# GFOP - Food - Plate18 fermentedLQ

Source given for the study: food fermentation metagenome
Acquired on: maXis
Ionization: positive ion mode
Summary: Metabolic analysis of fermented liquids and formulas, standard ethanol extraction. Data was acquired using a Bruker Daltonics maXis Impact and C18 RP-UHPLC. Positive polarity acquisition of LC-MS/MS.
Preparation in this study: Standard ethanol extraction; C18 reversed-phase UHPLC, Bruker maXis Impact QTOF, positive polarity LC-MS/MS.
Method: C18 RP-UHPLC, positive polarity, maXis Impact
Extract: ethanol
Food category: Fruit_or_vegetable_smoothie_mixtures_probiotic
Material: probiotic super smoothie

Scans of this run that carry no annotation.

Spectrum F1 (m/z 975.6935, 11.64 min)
409.2665	482
438.2879	608
467.3102	632
496.3297	999
525.3501	884
554.3699	882
554.8764	581
583.3942	690
612.4132	680
612.9116	490
641.4351	740
641.9395	486
699.4684	686
911.6385	486

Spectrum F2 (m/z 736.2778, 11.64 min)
380.2459	643
409.2682	706
435.2851	796
454.9679	545
467.3102	642
473.9820	701
493.3296	571
496.3317	868
525.3492	999
525.8516	617
554.3742	551
583.3932	661
612.4124	675
641.4367	572

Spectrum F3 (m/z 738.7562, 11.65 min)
409.2670	39
438.2884	49
467.3093	42
467.8097	36
496.3292	49
525.3514	46
525.8541	40
554.3726	51
583.3924	51
612.4121	51
612.9146	32
641.4364	40
670.4492	36
738.7573	999

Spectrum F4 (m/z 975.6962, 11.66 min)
99.0804	670
438.2882	884
467.3127	722
467.8132	639
525.3476	832
554.3736	837
554.8719	708
583.3891	706
583.8998	522
612.4132	999
641.4457	560
670.4591	963
737.4988	572
795.5408	505

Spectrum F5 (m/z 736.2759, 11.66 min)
380.2443	695
409.2691	897
435.2861	709
438.2888	872
467.3086	832
493.3276	599
496.3279	999
525.3501	868
554.3696	863
554.8714	552
583.3924	859
583.8939	598
612.4162	689
641.4329	640

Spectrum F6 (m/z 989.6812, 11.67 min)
115.0758	28
157.1230	32
175.1323	41
206.1425	34
244.1661	40
467.8059	36
505.3357	34
525.3567	72
554.3727	29
563.3826	37
612.4116	42
699.9911	28
986.6835	31
989.6786	999

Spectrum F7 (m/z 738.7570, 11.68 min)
380.2477	36
409.2678	36
438.2874	48
467.3106	46
467.8087	36
496.3295	42
525.3488	47
554.3717	41
583.3904	48
612.4155	40
612.9153	41
641.4391	35
670.4495	30
738.7560	999

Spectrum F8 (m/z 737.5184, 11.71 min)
409.2684	683
415.9381	577
438.2890	733
467.3141	842
496.3295	982
525.3475	883
554.3663	982
554.8722	567
583.3917	999
583.8928	587
612.4145	959
641.4288	607
670.4564	869
699.4760	636

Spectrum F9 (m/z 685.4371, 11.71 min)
685.4352	999

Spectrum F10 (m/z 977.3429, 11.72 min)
409.2712	34
438.2911	42
467.3058	46
496.3284	40
525.3511	54
554.3711	48
583.3903	39
583.8987	38
612.4102	39
641.4286	40
670.9538	37
699.4784	45
786.5417	33
977.3468	999

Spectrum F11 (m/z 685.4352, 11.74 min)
685.4354	999

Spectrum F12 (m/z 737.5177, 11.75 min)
380.2449	488
409.2690	823
435.2858	605
438.2889	847
467.3098	671
496.3282	538
525.3526	982
554.3699	586
554.8727	599
583.3932	999
583.8902	490
612.4139	864
641.4338	660
670.4570	636

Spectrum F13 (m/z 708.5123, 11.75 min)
439.2042	106
440.2085	43
495.2656	620
496.2698	185
551.3288	857
552.3322	383
553.3403	57
607.3904	999
608.3948	438
609.3974	69
663.4546	881
664.4577	433
665.4572	71
708.5112	33

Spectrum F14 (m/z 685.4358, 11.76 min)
685.4363	999

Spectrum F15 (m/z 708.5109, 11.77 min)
439.2072	108
495.2671	699
496.2701	248
497.2714	62
551.3297	975
552.3312	312
553.3342	64
607.3908	999
608.3951	391
609.3964	96
663.4545	991
664.4573	403
665.4601	105
705.4714	31

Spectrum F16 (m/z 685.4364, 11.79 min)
685.4361	999

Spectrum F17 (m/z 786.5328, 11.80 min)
123.0928	85
124.0872	999
125.0836	199
127.0853	36
128.1060	32
495.2655	63
551.3281	93
552.3315	44
607.3915	109
608.3994	34
663.4571	80
664.4536	31

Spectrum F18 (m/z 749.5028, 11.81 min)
87.0559	377
409.2671	467
438.2877	452
467.3051	453
495.2643	582
551.3279	825
552.3307	452
554.3752	477
583.3903	357
607.3882	999
612.4146	395
663.4576	568
664.4680	395
686.4436	447

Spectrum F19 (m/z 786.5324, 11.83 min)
123.0940	58
124.0872	999
125.0828	270
127.0862	39
495.2543	58
551.3337	74
607.3912	107
608.3952	40
663.4510	71
664.4586	51
738.7614	63
739.0108	60
739.2617	56
753.0170	41

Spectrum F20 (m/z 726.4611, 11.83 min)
685.4359	999
686.4407	507
687.4423	120

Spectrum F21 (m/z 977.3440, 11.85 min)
117.0893	33
438.2882	44
467.3101	55
496.3274	62
496.8336	35
525.3536	57
554.3729	67
583.3967	51
612.4172	60
612.9118	29
641.9353	41
670.4622	29
699.4723	42
977.3452	999

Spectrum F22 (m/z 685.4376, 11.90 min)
157.1243	14
175.1329	17
380.2465	18
389.2554	17
409.2693	24
438.2824	15
447.2954	20
467.3128	28
496.3298	15
525.3526	28
554.3686	28
612.4162	19
679.4665	14
685.4369	999

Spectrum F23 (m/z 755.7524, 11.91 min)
409.2630	32
612.4111	38
738.5067	68
738.7566	154
739.0117	111
739.2545	69
739.5054	55
753.0146	514
753.2672	999
753.5167	704
753.7702	513
754.0197	313

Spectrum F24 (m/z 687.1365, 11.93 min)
409.2673	18
467.3120	18
496.3320	18
525.3474	23
559.5316	21
685.4386	583
687.1348	999

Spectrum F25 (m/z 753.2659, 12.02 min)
186.1237	36
438.2866	45
467.3106	53
525.3546	44
554.3730	74
583.3854	38
612.4094	33
641.4392	58
738.5053	76
738.7448	80
739.0084	124
739.2609	48
739.5084	46
753.2653	999

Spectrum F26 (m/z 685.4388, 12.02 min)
615.4973	53
616.5131	30
680.4625	32
683.4568	32
685.4390	999

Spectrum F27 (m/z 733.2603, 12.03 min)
380.2472	933
409.2688	912
409.7684	579
415.9398	673
435.2854	977
438.2853	961
467.3089	712
473.9803	588
496.3281	863
525.3500	897
554.3676	999
583.3944	827
612.4196	763
641.4343	771

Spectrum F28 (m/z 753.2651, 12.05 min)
409.2665	74
438.2890	67
467.3101	50
496.3281	80
525.8546	52
554.3712	52
583.3929	87
615.4880	70
641.4286	45
738.5048	79
738.7562	124
739.0063	174
739.2548	105
753.2665	999

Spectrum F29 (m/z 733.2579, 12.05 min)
380.2448	781
409.2641	783
409.7720	669
415.9375	634
435.2830	630
438.2841	999
496.3303	792
525.3515	684
554.3704	734
583.3898	695
583.8970	638
612.4091	690
641.4354	658
670.4550	775

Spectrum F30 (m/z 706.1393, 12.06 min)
157.1139	38
417.2465	37
423.2685	43
495.2668	35
496.3255	37
533.3336	38
591.3708	39
607.3834	36
641.5109	68
686.7900	36
687.1370	44
690.4592	64
706.1440	999
